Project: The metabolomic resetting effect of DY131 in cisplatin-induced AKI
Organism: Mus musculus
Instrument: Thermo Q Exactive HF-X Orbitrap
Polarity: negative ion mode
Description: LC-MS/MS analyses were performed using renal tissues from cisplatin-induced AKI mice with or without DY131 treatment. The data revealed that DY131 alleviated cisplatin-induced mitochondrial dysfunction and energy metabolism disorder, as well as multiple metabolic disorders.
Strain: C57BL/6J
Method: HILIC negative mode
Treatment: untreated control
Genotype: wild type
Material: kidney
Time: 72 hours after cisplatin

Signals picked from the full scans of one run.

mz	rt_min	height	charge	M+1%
122.021	6.20	5.0e5	-	-
509.020	6.20	4.7e5	-	-
328.984	6.20	3.0e5	-	-
99.005	6.21	1.3e6	-	-
246.981	6.21	2.7e5	-	-
141.478	6.21	2.4e5	-	-
195.050	6.23	5.0e6	1	7
220.118	6.23	8.9e5	-	-
224.165	6.23	5.7e5	-	-
146.081	6.23	5.7e5	-	-
118.050	6.24	2.6e6	-	-
200.053	6.24	3.2e5	-	-
114.935	6.24	2.6e5	-	-
198.049	6.26	3.7e5	-	-
131.034	6.29	3.6e5	-	-
165.018	6.37	1.4e6	1	8
121.028	6.37	3.5e5	-	-
135.970	6.40	4.5e5	-	-
74.024	6.41	1.9e6	-	-
146.965	6.41	1.0e6	-	-
156.027	6.41	3.9e5	-	-
135.029	6.41	2.7e5	-	-
103.002	6.43	2.9e5	-	-
152.985	6.51	7.1e5	-	-
167.996	6.51	3.5e5	-	-
145.013	6.53	2.0e6	-	-
101.023	6.53	1.0e6	-	-
161.045	6.54	1.2e6	1	7
145.061	6.59	1.0e7	1	5
127.050	6.59	5.6e5	-	-
313.112	6.59	4.0e5	1	14
230.039	6.59	3.6e5	-	-
128.034	6.59	3.5e5	-	-
197.032	6.62	6.3e5	-	-
104.034	6.64	1.7e6	1	3
131.045	6.67	1.2e6	1	4
135.029	6.71	7.4e5	-	-
152.001	6.74	4.4e5	-	-
115.039	6.74	2.8e5	-	-
242.079	6.77	2.8e7	1	8
316.116	6.77	2.5e7	1	11
573.220	6.77	7.9e5	-	-
171.005	6.77	5.9e5	-	-
121.043	6.77	5.8e5	-	-
168.042	6.77	4.5e5	-	-
428.109	6.77	4.1e5	-	-
302.100	6.77	3.1e5	-	-
152.995	6.77	2.6e5	-	-
257.042	6.77	2.5e5	-	-
117.018	6.79	1.5e7	1	5
281.027	6.79	4.3e5	-	-
193.034	6.83	5.0e6	1	6
188.055	6.83	1.1e6	-	-
138.969	6.83	6.5e5	-	-
324.084	6.83	2.9e5	-	-
179.055	6.85	4.6e7	1	6
239.077	6.85	2.8e7	1	9
146.045	6.85	1.1e7	-	-
161.045	6.85	3.0e6	1	7
87.007	6.85	1.2e6	-	-
125.023	6.85	7.9e5	-	-
102.055	6.85	6.9e5	-	-
99.007	6.85	5.0e5	-	-
113.023	6.85	3.6e5	-	-
367.104	6.85	2.4e5	-	-
214.048	6.90	1.6e7	1	5
253.049	6.90	1.8e6	1	6
451.086	6.90	2.7e5	-	-
147.029	6.91	5.6e6	1	5
572.079	6.91	9.5e5	-	-
129.018	6.91	7.0e5	-	-
211.996	6.91	4.2e5	-	-
103.039	6.91	2.6e5	-	-
174.040	6.93	4.0e6	-	-
146.045	6.97	7.3e7	1	6
102.055	6.97	5.6e6	-	-
128.034	6.97	4.9e6	-	-
315.080	6.97	6.0e5	-	-
152.058	6.97	5.8e5	-	-
168.027	6.97	3.2e5	-	-
156.029	6.97	2.5e5	-	-
784.148	6.99	9.2e5	1	33
226.995	7.00	5.3e5	-	-
261.073	7.00	3.5e5	-	-
250.057	7.05	3.3e5	-	-
160.024	7.07	6.0e5	-	-
177.039	7.08	2.6e5	-	-
133.013	7.10	4.8e6	-	-
115.002	7.10	5.4e5	-	-
132.029	7.11	1.2e7	-	-
88.039	7.11	1.0e6	-	-
245.113	7.11	4.1e5	1	12
273.038	7.14	8.6e5	-	-
136.963	7.14	4.8e5	-	-
382.100	7.16	6.1e5	1	15
135.970	7.16	4.4e5	-	-
160.060	7.17	7.4e5	-	-
302.135	7.17	4.3e5	1	11
486.042	7.21	5.4e5	1	15
468.032	7.21	5.2e5	1	12
193.038	7.24	4.9e5	1	8
198.016	7.25	4.6e5	-	-
112.936	7.30	2.5e5	-	-
171.005	7.33	3.2e5	-	-
110.984	7.36	2.8e6	-	-
78.958	7.36	1.1e6	-	-
188.962	7.36	3.6e5	-	-
203.066	7.38	5.0e5	1	9
558.065	7.41	1.6e6	1	19
403.556	7.43	3.3e5	-	-
560.080	7.46	9.9e5	1	17
241.022	7.47	3.0e5	-	-
346.055	7.50	7.2e6	1	11
693.117	7.50	3.1e5	-	-
153.990	7.52	1.4e6	-	-
251.958	7.54	3.2e5	-	-
444.022	7.54	3.0e5	1	13
96.959	7.57	3.3e7	-	-
194.926	7.57	9.4e6	-	-
171.005	7.57	8.6e6	1	3
606.073	7.57	1.9e6	1	20
98.955	7.57	1.4e6	-	-
196.922	7.57	8.0e5	-	-
302.533	7.57	3.5e5	2	19
268.973	7.58	1.7e6	1	5
239.016	7.58	5.9e5	-	-
540.054	7.61	1.4e6	1	17
662.102	7.61	7.4e5	1	21
138.979	7.63	1.5e6	1	2
236.947	7.63	3.8e5	-	-
173.008	7.66	3.6e5	-	-
129.018	7.66	2.5e5	-	-
229.011	7.68	9.6e5	1	6
323.028	7.69	1.6e6	1	10
420.996	7.69	4.1e5	-	-
207.991	7.69	3.6e5	-	-
361.066	7.72	5.1e5	1	11
484.026	7.74	2.8e5	1	13
428.026	7.74	2.6e5	-	-
298.070	7.75	4.6e5	1	13
300.049	7.77	3.5e5	1	9
212.979	7.78	1.7e6	-	-
356.098	7.78	1.2e6	1	16
155.000	7.78	5.7e5	-	-
347.039	7.80	1.5e6	1	11
291.963	7.80	6.0e5	-	-
445.053	7.81	3.6e5	-	-
565.047	7.83	7.0e5	1	20
129.018	7.86	1.5e6	-	-
173.008	7.86	5.2e5	-	-
85.028	7.86	5.1e5	-	-
176.935	7.92	6.9e5	-	-
239.981	7.92	5.9e5	-	-
167.996	7.92	4.4e5	-	-
96.968	7.94	1.3e7	-	-
194.945	7.94	1.4e6	-	-
629.135	7.96	3.0e5	-	-
145.013	7.96	2.5e5	-	-
136.963	7.97	2.2e6	-	-
276.951	7.97	1.2e6	-	-
322.044	7.97	2.7e5	-	-
426.022	8.00	8.4e5	1	11
178.026	8.00	3.9e5	-	-
242.990	8.02	2.9e5	-	-
166.974	8.03	5.9e5	-	-
184.984	8.03	4.5e5	-	-
237.988	8.05	3.5e5	-	-
140.011	8.06	7.2e6	-	-
78.958	8.06	3.0e6	-	-
310.956	8.06	2.7e6	1	5
117.018	8.06	9.4e5	-	-
325.082	8.06	4.9e5	1	9
362.051	8.06	2.5e5	-	-
154.974	8.08	8.3e6	1	2
252.942	8.11	8.1e5	-	-
211.000	8.11	4.3e5	-	-
288.120	8.11	3.0e5	-	-
350.952	8.20	3.0e5	-	-
168.042	8.28	1.3e6	1	4
242.079	8.30	1.5e6	1	8
579.028	8.34	1.0e6	1	18
292.947	8.37	3.2e6	1	5
136.963	8.37	2.5e6	-	-
376.030	8.37	3.2e5	-	-
387.117	8.39	3.0e5	1	15
273.001	8.41	5.6e5	-	-
234.941	8.48	7.8e5	1	3
241.059	8.53	1.2e6	-	-
174.988	8.66	4.9e5	-	-
173.103	8.82	4.3e5	-	-
288.949	8.88	2.7e5	-	-
145.097	8.96	5.3e5	-	-
174.946	9.42	5.2e5	-	-
191.019	9.61	7.6e5	-	-
116.927	9.93	3.4e5	-	-
194.905	9.95	9.6e5	-	-
172.957	10.03	5.8e5	-	-
208.934	10.08	3.0e5	-	-
146.965	10.99	5.5e5	-	-
124.006	11.14	2.4e5	-	-
